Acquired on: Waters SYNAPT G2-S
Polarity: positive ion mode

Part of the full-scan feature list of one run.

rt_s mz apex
18 431.3906 4.2e2
23 227.2003 3.5e2
27 789.6342 6.4e2
27 828.6500 3.8e2
27 338.6877 3.3e2
31 577.3631 5.7e2
31 608.3811 4.8e2
31 782.7156 3.5e2
35 537.1636 2.0e3
35 679.4413 5.7e2
35 796.7301 4.3e2
35 732.1333 4.0e2
35 649.4362 3.0e2
38 688.1851 6.3e2
38 802.6383 3.9e2
38 119.0880 3.6e2
43 787.6076 8.0e2
43 237.1960 6.6e2
47 237.2320 6.2e2
47 814.6210 5.6e2
47 260.7617 4.5e2
47 283.0477 3.5e2
47 794.7205 2.9e2
52 789.6252 5.9e2
52 818.6605 5.7e2
52 497.2402 5.4e2
52 710.1981 5.4e2
52 454.6029 5.1e2
52 206.1173 4.7e2
52 182.1740 4.6e2
52 811.5911 4.6e2
52 340.3931 3.8e2
52 470.5771 3.5e2
55 341.0194 1.0e3
55 782.1511 8.0e2
55 551.5026 6.6e2
55 369.4274 5.5e2
55 371.2267 4.0e2
55 497.5955 3.9e2
55 489.0548 3.1e2
